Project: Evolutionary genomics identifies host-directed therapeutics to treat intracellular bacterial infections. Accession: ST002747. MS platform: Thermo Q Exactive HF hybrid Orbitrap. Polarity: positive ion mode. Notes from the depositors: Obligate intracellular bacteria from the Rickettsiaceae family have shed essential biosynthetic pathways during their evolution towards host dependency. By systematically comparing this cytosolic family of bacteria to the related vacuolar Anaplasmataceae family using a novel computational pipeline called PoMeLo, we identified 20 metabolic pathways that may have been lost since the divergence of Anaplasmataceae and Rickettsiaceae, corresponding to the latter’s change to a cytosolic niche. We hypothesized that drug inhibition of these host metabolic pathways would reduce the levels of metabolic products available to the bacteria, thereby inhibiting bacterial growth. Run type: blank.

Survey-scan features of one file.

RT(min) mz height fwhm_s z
5.72 563.4670 8.4e5 5 1
5.72 621.5207 7.9e5 6 -
5.75 482.4935 5.0e6 4 1
5.75 795.4391 1.3e6 6 1
5.75 800.3946 6.1e5 6 1
5.76 585.4492 7.0e5 5 1
5.77 669.3346 1.4e6 5 -
5.78 836.4657 6.3e5 5 -
5.79 468.4778 9.3e5 5 1
5.81 638.6085 1.2e7 5 1
5.83 718.5387 6.5e5 5 1
5.87 768.5540 1.2e6 5 1
5.88 664.6238 2.6e6 6 1
5.95 568.5777 8.6e5 5 -
5.96 537.5355 3.2e7 6 1
5.96 638.6558 1.4e7 5 1
5.96 624.6403 1.3e7 5 1
5.96 559.5174 9.6e6 5 1
5.96 582.5935 5.2e6 5 1
5.96 595.5885 5.0e6 5 1
5.96 610.6246 1.8e6 5 1
5.96 581.5730 6.7e5 4 -
5.96 1096.0452 6.4e5 4 1
5.97 720.5902 1.5e6 5 1
5.97 282.2787 9.2e5 5 -
6.01 780.5650 3.5e6 7 -
6.01 1222.9659 1.3e6 4 -
6.01 1199.9818 1.0e6 3 1
6.01 688.4450 7.3e5 6 -
6.02 694.4957 1.5e7 4 1
6.02 1356.9433 3.4e6 4 1
6.02 746.6058 3.1e6 6 1
6.02 792.6052 1.7e6 4 -
6.02 706.4960 7.1e5 4 -
6.03 750.5586 3.0e8 6 1
6.03 721.5068 2.1e7 7 -
6.03 778.5895 1.6e7 5 1
6.03 723.5109 4.7e6 6 1
6.03 784.5271 2.9e6 6 1
6.03 383.1407 2.7e6 4 -
6.03 794.5845 2.2e6 5 1
6.03 1383.9540 1.7e6 4 -
6.03 495.2659 1.1e6 3 -
6.03 764.5741 3.2e8 5 1
6.03 663.4537 1.7e8 5 1
6.03 680.4804 1.6e8 4 1
6.03 1342.9270 3.3e7 3 1
6.03 736.5429 2.5e7 6 1
6.03 1370.9578 1.6e7 4 1
6.03 686.4388 1.4e7 6 -
6.03 301.7947 4.8e6 3 -
6.03 1325.9017 1.7e6 3 -
6.03 1369.9383 1.2e6 3 -
6.03 764.1880 1.1e6 4 -
6.03 750.1857 8.6e5 5 -
6.03 770.4131 8.3e5 6 -
6.04 1413.0046 2.3e7 4 1
6.04 1427.0200 1.8e7 4 1
6.04 1347.8818 1.6e7 4 1
6.04 1398.9895 3.2e6 4 1
6.04 1326.9032 2.3e6 2 -
6.04 607.3902 2.1e6 3 1
6.04 726.4622 2.0e6 5 1
6.04 439.2030 1.9e6 3 -
6.05 708.5121 6.1e7 6 1
6.05 722.5092 9.5e6 7 -
6.05 327.0779 8.4e6 3 1
6.05 707.4912 6.7e6 6 -
6.05 1384.9654 3.1e6 4 1
6.05 781.5720 1.9e6 7 1
6.05 251.0465 1.4e6 4 -
6.05 1363.8560 1.0e6 4 1
6.05 793.6083 1.0e6 4 -
6.05 685.4355 2.9e7 6 -
6.05 301.7887 7.3e6 3 -
6.06 687.4420 3.2e6 6 -
6.06 701.4095 2.4e6 7 1
6.08 353.1569 7.8e5 3 -
6.08 582.5933 7.2e5 4 -
6.09 772.6215 8.5e5 4 1
6.09 355.2886 7.1e5 31 -
6.17 568.5662 1.0e6 6 1
6.22 550.6287 7.1e6 5 1
6.30 788.6166 2.6e6 6 1
6.42 823.4703 7.4e5 6 1
6.44 702.3212 1.1e6 4 1
6.45 697.3660 1.3e6 6 1
6.45 778.5903 6.1e5 6 -
6.45 666.6399 8.9e6 5 1
6.48 510.5251 2.1e6 5 1
6.48 746.5699 6.4e5 5 1
6.68 623.6202 4.9e6 6 1
6.68 638.6561 2.3e6 6 1
6.68 565.5671 3.7e7 5 1
6.68 666.6874 1.6e7 5 1
6.68 652.6719 1.4e7 5 1
6.68 587.5489 9.6e6 6 1
6.68 610.6252 4.9e6 5 1
6.68 596.6104 9.0e5 4 1
6.68 1152.1083 6.9e5 4 1
6.70 610.5404 4.3e6 5 1
6.70 605.5848 1.1e6 4 1
6.83 353.1572 6.1e5 23 -
6.86 813.6850 6.0e5 6 1
6.90 750.6608 8.2e5 5 -
6.91 736.6455 1.9e6 4 1
6.91 666.5673 1.1e6 4 1
6.91 588.4990 7.2e5 5 1
6.92 489.3941 9.7e5 4 -
6.92 593.4543 7.9e5 4 1
6.93 548.5041 1.1e8 4 1
6.93 553.4593 1.2e7 4 1
6.93 475.4149 1.1e7 4 1
6.93 569.4333 8.1e6 5 1
6.93 589.5305 4.5e6 6 1
6.93 419.3520 4.3e6 3 1
6.93 531.4776 2.3e6 4 1
6.93 632.5980 1.4e6 6 1
6.93 575.5158 9.0e5 5 -
6.93 1083.9290 6.0e5 4 1
6.94 576.5366 2.2e6 4 1
6.94 618.5824 7.6e5 4 1
6.95 596.5977 1.1e6 5 1
7.09 666.5673 8.3e5 5 1
7.13 730.3527 1.6e6 3 1
7.13 746.3268 8.1e5 4 1
7.13 1437.7162 7.1e5 4 1
7.14 725.3974 8.1e5 6 1
7.21 538.5567 6.6e5 5 1
7.35 473.3992 1.3e6 4 1
7.36 666.5672 7.1e6 5 1
7.36 529.4619 5.7e6 5 1
7.36 671.5224 3.3e6 5 1
7.36 694.5988 1.4e6 5 1
7.36 750.6604 6.8e5 5 1
7.36 707.5935 8.1e5 5 1
7.38 694.7187 3.4e6 5 1
7.38 593.5983 7.9e6 5 1
7.38 680.7031 3.0e6 5 1
7.38 615.5803 2.2e6 6 1
7.38 638.6564 1.5e6 7 1
7.38 651.6514 9.3e5 6 1
7.69 353.1571 6.5e5 34 1
7.73 647.4592 7.2e5 5 1
7.80 758.3841 8.6e5 5 1
8.23 721.5074 8.2e5 36 -
8.53 699.5963 1.8e6 6 1
8.53 786.7011 1.1e6 6 1
8.53 721.5781 8.8e5 6 1
8.54 800.7168 1.1e6 6 1
9.44 691.6734 1.0e6 6 -
9.45 696.6286 9.5e5 6 1
9.45 369.3518 7.1e5 6 1
9.65 723.6634 1.5e6 6 1
9.65 728.6187 1.0e6 6 1
10.17 820.7394 5.9e5 12 -
10.27 353.1572 8.0e5 122 -
10.49 424.3635 9.0e5 368 -
10.50 844.8169 8.8e5 5 1
10.50 919.7316 8.1e5 5 1
10.51 829.7986 5.3e7 5 1
10.51 834.7536 1.6e7 5 1
10.51 899.8768 9.3e6 5 1
10.51 857.8300 4.9e6 5 1
10.51 828.7925 3.7e6 5 -
10.51 870.8250 2.5e6 6 1
10.51 850.7280 2.1e6 5 1
10.51 856.8120 7.6e5 5 -
10.51 933.8451 6.8e5 5 1
10.52 913.8923 1.2e7 5 1
10.52 885.8612 2.8e6 5 1
10.52 912.8858 8.6e5 5 -
10.52 843.8139 1.5e6 5 -
10.52 570.5470 1.3e6 4 1
10.52 459.3543 6.1e5 8 -
10.53 833.7473 1.0e6 6 -
10.53 898.8708 6.2e5 6 -
10.55 822.7551 1.1e6 7 1
10.56 848.7705 2.0e6 9 1
10.57 853.7262 8.1e5 8 1
10.61 874.7863 1.4e6 10 1
10.94 855.7410 1.2e6 6 1
10.94 521.5127 6.6e5 403 -
10.94 824.7701 1.8e6 5 1
10.95 548.5040 4.2e6 8 -
10.95 1341.2875 1.0e6 7 -
10.95 883.7634 6.8e5 7 -
10.96 934.8791 1.0e6 6 1
10.96 920.8642 9.4e5 7 1
10.96 566.5702 6.5e5 9 1
10.97 304.1754 7.0e5 47 1
10.97 876.8016 1.6e7 5 1
10.97 675.6780 6.9e6 5 1
10.97 850.7858 6.2e6 5 1
10.97 902.8173 4.8e6 6 -
10.97 881.7569 3.3e6 7 1
10.97 960.8953 2.3e6 7 1
10.97 946.8799 2.1e6 8 1
10.97 680.6333 1.3e6 6 1
10.97 235.2380 1.1e6 8 1
